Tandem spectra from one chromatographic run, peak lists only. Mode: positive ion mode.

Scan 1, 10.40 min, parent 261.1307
**VS [70-100%]** 141.9431
**S [30-70%]** 154.9880,159.9461,177.8721,185.9920,204.9610
**M [10-30%]** 57.0260,85.0971,86.9980,136.0940,159.0330,174.1960,188.1520,218.8910
**W [0-10%]** 80.8830,116.1031,135.0560,220.9370

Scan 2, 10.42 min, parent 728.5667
**VS [70-100%]** 710.6660
**S [30-70%]** 587.5651
**M [10-30%]** 548.4711,711.6180
**W [0-10%]** 710.2990

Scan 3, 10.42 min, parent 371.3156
**VS [70-100%]** 128.9890,147.0401
**S [30-70%]** 111.0900
**M [10-30%]** 100.9940,268.3260
**W [0-10%]** 71.0240,90.9240,259.0220,284.9071,326.1530,354.1210,355.0380

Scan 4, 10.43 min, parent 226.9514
**VS [70-100%]** 90.9931
**M [10-30%]** 125.9180,158.9391
**W [0-10%]** 84.9241,120.9771,167.1660

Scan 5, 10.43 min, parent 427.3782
**VS [70-100%]** 111.1281
**S [30-70%]** 129.0850,185.0730,202.9511,368.9320
**M [10-30%]** 71.0010,86.9400,96.0810,100.0310,101.0690,138.9840,182.0580,216.9531,287.0470,328.7390

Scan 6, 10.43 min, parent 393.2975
**VS [70-100%]** 195.0980
**S [30-70%]** 89.0110
**M [10-30%]** 133.0640
**W [0-10%]** 82.9180,140.9520,278.2060,310.1920

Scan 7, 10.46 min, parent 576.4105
**VS [70-100%]** 559.4070
**S [30-70%]** 133.0710,447.3820
**M [10-30%]** 88.9531,120.9920,165.0170,175.0440,227.1370,275.1530,277.2550,288.8460,298.2310,320.9020,447.8191
**W [0-10%]** 76.9690,245.9890,259.0580,321.3920

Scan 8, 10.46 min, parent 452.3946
**VS [70-100%]** 239.1600
**M [10-30%]** 88.9760,133.0540,301.2640,317.2240,435.2860
**W [0-10%]** 105.1251,144.9740,155.0540,163.1371,177.1200,195.0601,226.9380,273.1731,295.1950,331.2530,392.4181,434.3911

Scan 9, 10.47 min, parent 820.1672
**VS [70-100%]** 298.9090,489.0540
**S [30-70%]** 223.1111,355.2260,563.1940
**M [10-30%]** 133.1190,225.0300,280.8050,281.1580,343.7440,414.8590,415.1711,418.9860,440.0891,474.9920,697.0360,733.3930,761.5400

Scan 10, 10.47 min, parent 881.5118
**VS [70-100%]** 604.5230
**M [10-30%]** 286.9750,605.2160,755.5901
**W [0-10%]** 110.9260,200.8860,224.7980,286.2040,287.3320,330.8110,358.8850,401.0310,415.8110,511.3330,533.9070,578.5740,582.2710,589.6800

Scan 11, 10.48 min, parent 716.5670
**VS [70-100%]** 264.2290,601.5140
**S [30-70%]** 518.5920,601.9050,698.5800
**M [10-30%]** 105.0551,132.9210,224.9530,339.2760,520.4950,536.5090,602.4960
**W [0-10%]** 251.9590,263.2900,445.0640,506.7950,537.1400,561.4821

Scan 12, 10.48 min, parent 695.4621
**VS [70-100%]** 597.4960
**S [30-70%]** 575.5251
**M [10-30%]** 120.8670
**W [0-10%]** 245.1160,575.2010,598.3050,598.6390,637.2231

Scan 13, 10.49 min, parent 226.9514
**VS [70-100%]** 90.9621
**M [10-30%]** 84.9130,158.9250
**W [0-10%]** 111.0090,125.9810,144.0770,163.0220,165.0090,167.1680

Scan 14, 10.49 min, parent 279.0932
**VS [70-100%]** 219.0471,223.0881
**S [30-70%]** 56.9460,148.9730,176.9440,195.0980,201.1070,251.0990
**M [10-30%]** 200.7920,250.7700
**W [0-10%]** 163.1180,167.1460,171.2170,180.9190,192.8850

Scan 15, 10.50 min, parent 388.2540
**VS [70-100%]** 371.2760
**S [30-70%]** 89.0891,111.0740,129.0381,133.0570,147.0000
**M [10-30%]** 70.9870,100.9520,177.0250,259.0660
**W [0-10%]** 87.1151,159.8720,165.1500,220.9970,239.1160,311.1041,327.0901,353.2921

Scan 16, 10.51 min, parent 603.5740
**VS [70-100%]** 95.0751
**S [30-70%]** 80.9380,83.0030,93.0291
**M [10-30%]** 79.0991,96.0240,176.1820
**W [0-10%]** 111.0570,122.9750,135.1400,137.1310,149.0310,150.9130,153.0160,263.0210,266.1840,546.6790

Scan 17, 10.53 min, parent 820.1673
**VS [70-100%]** 298.9980,489.2190,563.0880
**S [30-70%]** 223.0380,355.0990,401.0920,415.0280,488.9130
**M [10-30%]** 148.9940,225.1080,280.9910,284.7540,345.0051,418.8940,475.2840,475.9021,733.4780,803.3600

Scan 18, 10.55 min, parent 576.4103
**VS [70-100%]** 133.0621,559.4800
**S [30-70%]** 87.0161,89.0680,447.2041
**M [10-30%]** 270.8981,277.2280,291.0150,314.2840,325.7390,403.1750,411.8080,427.3380,447.9260,481.2790,515.3020,541.2560,558.7470

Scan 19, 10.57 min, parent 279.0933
**VS [70-100%]** 223.0950,251.1000
**S [30-70%]** 148.9541,219.0180
**M [10-30%]** 164.9660,167.0530,195.1650,232.9610
**W [0-10%]** 80.9120,108.9000,172.0491,176.9951,178.9480,193.0680,195.8720,224.0870,260.9350,261.2720

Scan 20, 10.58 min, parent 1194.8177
**VS [70-100%]** 675.4100,731.4290
**S [30-70%]** 563.2001,619.2070,729.2661,785.3250,841.2890
**M [10-30%]** 415.1050,619.5730,651.5910,711.4350,728.3890,730.1830,787.4540,842.0490,843.6210,935.6850
**W [0-10%]** 711.0930

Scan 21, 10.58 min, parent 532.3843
**VS [70-100%]** 403.2251,515.3020
**S [30-70%]** 133.0040,277.3401
**M [10-30%]** 87.0180,89.0420,177.0450,396.6600,513.2760
**W [0-10%]** 165.1250,208.9230,233.0190,303.0901,328.7410,435.4690,449.2860,514.6580,516.2250

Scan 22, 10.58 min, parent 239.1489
**VS [70-100%]** 89.0400
**S [30-70%]** 132.9070
**M [10-30%]** 162.9960,179.0831
**W [0-10%]** 73.0010,83.0150,87.0321,112.0720,197.8780

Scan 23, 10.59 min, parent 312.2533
**VS [70-100%]** 183.1161
**M [10-30%]** 89.0500,99.0561,121.0780,165.0180
**W [0-10%]** 87.0130,95.0761,108.9340,130.9030,184.1950,206.0700,211.1220,224.9080,253.1140,256.1360,259.1350,284.2050,294.9270

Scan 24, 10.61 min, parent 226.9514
**VS [70-100%]** 90.9230
**M [10-30%]** 84.9540,125.8590,159.0100
**W [0-10%]** 102.9490,120.9931

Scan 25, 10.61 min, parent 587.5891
**VS [70-100%]** 81.0581
**S [30-70%]** 97.0691,109.1371,121.1180
**M [10-30%]** 78.9840,83.0240,107.1101,111.0680,135.1110,137.0880,149.1500
**W [0-10%]** 119.0000,133.0170,147.1781,151.0260,153.0370,161.0161,163.1530

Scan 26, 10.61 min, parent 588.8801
**VS [70-100%]** 81.0910,95.1030
**S [30-70%]** 83.1190,93.1090,107.1450,109.1080,121.0640
**M [10-30%]** 123.0350,135.0241,147.0960,151.0940
**W [0-10%]** 79.0660,91.0730,93.9910,98.9980,137.0560,251.1311,266.1450

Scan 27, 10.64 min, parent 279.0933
**VS [70-100%]** 223.0971,251.0150
**S [30-70%]** 148.9930,195.0951,219.0340
**M [10-30%]** 80.8821,167.0700,177.9740,205.2400,232.9440
**W [0-10%]** 87.0231,91.0430,97.0530,165.0880,171.0030,173.0780,189.1070,219.8700

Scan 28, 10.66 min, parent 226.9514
**VS [70-100%]** 90.9471
**M [10-30%]** 84.9050,158.8500
**W [0-10%]** 109.1261,125.1451,125.9841,144.9870,151.0410

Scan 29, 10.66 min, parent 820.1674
**VS [70-100%]** 355.0460,489.0900
**S [30-70%]** 223.1150,284.9940,299.1030,344.9351,370.9660,371.3430,400.9960,474.9510
**M [10-30%]** 105.0460,225.0070,280.9740,285.3541,355.4070,534.8901,563.0800,699.4681

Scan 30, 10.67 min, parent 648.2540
**VS [70-100%]** 280.9271,503.1630
**S [30-70%]** 299.1050
**M [10-30%]** 149.0910,223.0331,225.0651,341.0800,344.8050,415.0400
**W [0-10%]** 226.9890,281.2880,312.8680,345.1541,355.0640,358.9890,419.0800,432.3420,631.4970

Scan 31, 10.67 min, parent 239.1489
**VS [70-100%]** 89.0390
**S [30-70%]** 133.1430
**M [10-30%]** 179.2181
**W [0-10%]** 69.0770,93.0330,119.0790,136.9110,166.1810,182.0040,204.1010,215.8951

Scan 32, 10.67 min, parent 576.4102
**VS [70-100%]** 576.4120
**S [30-70%]** 133.0780,277.0651,559.3160
**M [10-30%]** 149.0351,255.1320,271.2640,431.1400,532.7450
**W [0-10%]** 82.9760,121.0070,273.3290,304.8951,321.2340,429.1750,447.3670,487.7820,531.3960

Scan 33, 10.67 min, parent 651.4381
**VS [70-100%]** 506.1140
**M [10-30%]** 378.8980,505.1530,506.5390,514.8130,515.8170,582.9580,583.7780,584.2420
**W [0-10%]** 281.0710,281.9880,283.0020,283.8530,284.1730,447.1151,504.5751,593.6351,594.4450

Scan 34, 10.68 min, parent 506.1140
**VS [70-100%]** 149.0571,282.0110,283.0410
**S [30-70%]** 73.0100,281.0940
**M [10-30%]** 147.9840,222.2261,284.0310,299.0490,299.8690,300.9720,327.3641,329.0520,329.9991
**W [0-10%]** 151.0060,324.9380,328.6770,342.1701

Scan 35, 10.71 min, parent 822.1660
**VS [70-100%]** 735.4261
**S [30-70%]** 354.9840,356.9070,491.0141,565.0010,754.6910
**M [10-30%]** 89.1220,282.9580,285.1320,356.1810,477.0310,481.8231,489.3070,490.0081,521.6120,563.2350,610.8950,805.5350

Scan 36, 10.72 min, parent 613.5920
**VS [70-100%]** 81.0041,145.0750,159.0360,215.1610
**S [30-70%]** 95.0940,133.0731,137.1130,149.0930,173.0760,175.0790,187.1190,201.2050,255.3000,261.2750,283.2680,337.3990,521.3420,522.4830

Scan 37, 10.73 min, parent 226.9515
**VS [70-100%]** 90.9900
**M [10-30%]** 84.8770,158.9660
**W [0-10%]** 92.9640,126.0171,143.8500,163.0380

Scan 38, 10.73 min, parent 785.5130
**VS [70-100%]** 207.9970
**M [10-30%]** 184.1980,578.3160,578.6480,600.6711
**W [0-10%]** 120.9080,185.1810,186.0011,208.9140,284.1350,577.5580,600.3630,601.7590,651.4500,698.6250

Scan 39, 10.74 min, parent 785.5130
**VS [70-100%]** 698.5081
**S [30-70%]** 578.5870,600.5090
**M [10-30%]** 577.5590,579.0040,687.7580,739.4401
**W [0-10%]** 454.2391,521.3370,579.5670,591.7720,599.5330,600.0140,601.0170,618.9540,697.4520,699.1050,776.3060

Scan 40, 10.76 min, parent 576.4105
**VS [70-100%]** 132.9740,559.3600
**S [30-70%]** 89.0300,164.9191,176.9300,221.0570,277.0900,413.3880,559.7660
**M [10-30%]** 189.0090,209.0670,210.9210,231.2330,234.1960,304.8201,372.8850,447.3461,531.2900

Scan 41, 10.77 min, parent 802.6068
**VS [70-100%]** 758.6130
**M [10-30%]** 619.4410,743.4531
**W [0-10%]** 666.8540

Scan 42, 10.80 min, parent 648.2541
**VS [70-100%]** 281.0060,299.0450,503.0990
**M [10-30%]** 223.0500,414.9240,415.2720
**W [0-10%]** 148.9510,221.1400,225.0860,281.9091,299.6710,341.0060,344.3390,355.0461,370.8470,450.7591,484.8750,502.1460

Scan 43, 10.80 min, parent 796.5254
**VS [70-100%]** 184.0571
**S [30-70%]** 737.4841
**M [10-30%]** 162.9150
**W [0-10%]** 207.9860,613.2130,737.9810

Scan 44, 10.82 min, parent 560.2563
**VS [70-100%]** 355.0851,371.0640
**M [10-30%]** 223.0360,284.9390,297.1060,298.8110,299.1740
**W [0-10%]** 237.0460,281.1301,303.1990,321.0441,354.7000,355.8000,371.8071

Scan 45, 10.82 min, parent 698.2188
**VS [70-100%]** 355.0190
**S [30-70%]** 367.1560,371.1360
**M [10-30%]** 223.0560,284.9671,293.2320,297.0081,358.9280,428.8881,429.3051,440.9510,445.1790
**W [0-10%]** 149.0730,221.1640,267.2590,281.0000,298.9730,515.1340

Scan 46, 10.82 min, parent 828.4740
**VS [70-100%]** 741.6160
**M [10-30%]** 184.1090,585.3370,742.5630,784.7460
**W [0-10%]** 131.0620,148.8460,158.8790,246.9400,341.7530,428.1120,436.9260,437.2870,477.8390,485.5790,573.0310,770.5480

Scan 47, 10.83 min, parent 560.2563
**VS [70-100%]** 371.1010
**S [30-70%]** 355.0699
**M [10-30%]** 297.0819
**W [0-10%]** 223.0637,299.0613

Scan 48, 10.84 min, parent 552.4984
**VS [70-100%]** 262.1641
**S [30-70%]** 270.2381,516.5340,534.5690
**M [10-30%]** 177.1041,233.1950,280.9240,343.3050,534.1760,535.4741
**W [0-10%]** 133.0580,144.9320,171.1580,193.0391,257.3000,272.3260,280.2580,370.3081

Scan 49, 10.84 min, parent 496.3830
**VS [70-100%]** 184.0620
**M [10-30%]** 124.9990
**W [0-10%]** 86.0321,478.2951

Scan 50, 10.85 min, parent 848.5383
**VS [70-100%]** 780.6570
**M [10-30%]** 597.5831,721.5400
**W [0-10%]** 146.9590,575.5430,781.6061

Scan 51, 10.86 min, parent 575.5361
**VS [70-100%]** 81.0830,109.0460
**S [30-70%]** 83.0971,93.0121,107.1051
**M [10-30%]** 78.9650,85.0100,111.0420,147.0240,161.1270,175.1610
**W [0-10%]** 77.0480,94.0260,137.1431,149.0770,176.1480

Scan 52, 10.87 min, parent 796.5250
**VS [70-100%]** 737.5021
**S [30-70%]** 162.9261
**M [10-30%]** 184.0791,737.9750
**W [0-10%]** 575.4610,613.3550,738.7430

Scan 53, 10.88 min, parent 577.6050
**VS [70-100%]** 81.0270,95.1170
**S [30-70%]** 83.0750,135.0611
**M [10-30%]** 85.0550
**W [0-10%]** 106.9130,162.1140,163.1380,239.1840,265.7370

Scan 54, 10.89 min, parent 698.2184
**VS [70-100%]** 355.0760,371.1640
**S [30-70%]** 293.1670,367.0580
**M [10-30%]** 223.0460,280.9820,284.9430,298.9691,358.9951,429.0481,441.1121,445.1400
**W [0-10%]** 219.0171,225.0790,236.8770,340.9260,342.7200,355.8880

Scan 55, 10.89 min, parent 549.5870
**VS [70-100%]** 95.1280
**S [30-70%]** 81.0721,83.0540,109.1100
**M [10-30%]** 79.0610,97.0881,107.0930,123.1291,135.0900,149.0340
**W [0-10%]** 76.9990,92.9500,111.1281,137.1100,151.1440,153.1140,163.1600,247.0490

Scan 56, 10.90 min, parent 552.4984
**VS [70-100%]** 534.5990
**S [30-70%]** 516.5681
**M [10-30%]** 121.1480,272.1220,371.1230,416.6830,504.4770,534.1060
**W [0-10%]** 137.0911,175.0610,234.7770,262.8660,285.0860,314.1270,353.2251,355.8161,368.3210,535.4360

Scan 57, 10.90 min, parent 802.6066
**VS [70-100%]** 758.6260
**M [10-30%]** 734.6141,743.5040
**W [0-10%]** 619.5610,759.5370

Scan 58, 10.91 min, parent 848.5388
**VS [70-100%]** 780.6210
**S [30-70%]** 597.5001
**M [10-30%]** 146.9550,721.5471,781.4811
**W [0-10%]** 465.0310,575.6170

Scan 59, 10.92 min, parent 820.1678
**VS [70-100%]** 489.0670,563.1030
**S [30-70%]** 223.0440,224.9401,298.9650,355.0940,371.0400,401.0740,415.0810,419.0490
**M [10-30%]** 148.9140,281.0440,284.9471,297.0430,359.0800,475.0620,505.1540,608.9180

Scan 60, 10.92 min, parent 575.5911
**VS [70-100%]** 81.1091,95.1170
**M [10-30%]** 82.9930,107.0160,109.0040,160.9640,263.2120
**W [0-10%]** 85.0640,90.9590,92.9110,119.0930,136.0920,151.1140,152.9550,165.0120,203.1770

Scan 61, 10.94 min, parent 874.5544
**VS [70-100%]** 806.6221
**M [10-30%]** 623.4010,747.5380
**W [0-10%]** 146.9660,601.3710,601.7160,623.7060,807.8281,828.5450

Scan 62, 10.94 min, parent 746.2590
**VS [70-100%]** 357.0830,431.1260,577.5961
**S [30-70%]** 355.1131,358.9441,371.1400,373.2380,429.0460,430.1430,576.5280,576.8430
**M [10-30%]** 299.1430,300.0620,341.0490,342.1251,342.9800,356.0430,361.0560

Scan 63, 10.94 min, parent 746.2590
**VS [70-100%]** 463.2470,576.6280
**S [30-70%]** 464.2610,622.5790
**M [10-30%]** 429.1030,431.0990,489.0090,575.6050,577.4860,720.8010,728.8370
**W [0-10%]** 252.8700,567.5610,621.5930,643.6210,644.6200,668.6150,677.9180

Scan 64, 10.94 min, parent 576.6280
**VS [70-100%]** 83.0690,95.0821,97.0120,121.1151,135.1410
**S [30-70%]** 93.1240,107.0490,109.1500,123.1411
**M [10-30%]** 111.0980,122.0950,137.1540,139.0301,149.1000,219.0090,237.1850
**W [0-10%]** 96.1040,153.0811

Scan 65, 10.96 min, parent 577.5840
**VS [70-100%]** 81.0551,95.0470
**S [30-70%]** 83.0571,85.0461,121.1301,135.1250
**M [10-30%]** 79.0650,93.0981,107.0310,123.1210,149.1380
**W [0-10%]** 99.1050,125.1010,137.1650,151.1290,163.0950,165.0640,265.2480

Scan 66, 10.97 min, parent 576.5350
**VS [70-100%]** 81.1060,95.1251
**S [30-70%]** 109.0100
**M [10-30%]** 79.0201,83.0491,85.1000,93.0280,97.1000,120.9890,123.0520,133.0501,135.1710,136.9790,146.8900
**W [0-10%]** 105.0950,162.9350,238.8800,239.8080

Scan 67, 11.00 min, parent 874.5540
**VS [70-100%]** 806.6461
**S [30-70%]** 623.5520
**M [10-30%]** 747.4901
**W [0-10%]** 146.9021,601.7010,747.8600,806.1860,807.5521

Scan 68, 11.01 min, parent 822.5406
**VS [70-100%]** 763.5671
**M [10-30%]** 162.9170
**W [0-10%]** 225.1420,373.0500,419.9790,476.9260,478.1390,601.5811,639.4570,764.4570

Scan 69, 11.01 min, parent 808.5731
**VS [70-100%]** 625.5621,749.5291
**S [30-70%]** 146.9630
**M [10-30%]** 603.5540,623.4800,624.5110,748.5610
**W [0-10%]** 184.0840,505.1280,602.6390,604.0580,626.0931,721.6430,747.5430,750.1691,806.4301

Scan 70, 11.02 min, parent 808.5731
**VS [70-100%]** 749.5590
**S [30-70%]** 625.5700
**M [10-30%]** 624.6260,748.5950
**W [0-10%]** 623.6160,750.5660

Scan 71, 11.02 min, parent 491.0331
**VS [70-100%]** 401.9001
**S [30-70%]** 73.0010,403.0481
**M [10-30%]** 91.0360,147.1370,148.9480,401.0030,402.4131
**W [0-10%]** 386.9450,403.7770,404.9731,420.0330,421.1260,430.1641

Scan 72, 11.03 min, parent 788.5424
**VS [70-100%]** 603.5910
**M [10-30%]** 184.1340
**W [0-10%]** 185.0210,185.9590,186.8900,265.1720,604.5230

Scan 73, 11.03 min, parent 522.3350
**VS [70-100%]** 183.9980
**M [10-30%]** 86.0620
**W [0-10%]** 94.0440,105.1250,185.0670

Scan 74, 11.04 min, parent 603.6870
**VS [70-100%]** 95.1150,97.0770
**S [30-70%]** 81.0390,83.0780,93.0580,109.0940,135.1150
**M [10-30%]** 78.9720,84.9850,107.0841,111.0990,123.1241,139.1310,149.1370,265.1911
**W [0-10%]** 137.1471,151.1860,247.2510

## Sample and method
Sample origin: Komagataella phaffii
Instrument: Orbitrap ID-X
Material: yeast cells
Method: reverse phase, positive mode, MSn (MS3) on Orbitrap ID-X
Data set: Komagataella phaffii lipids RP IDX
Repository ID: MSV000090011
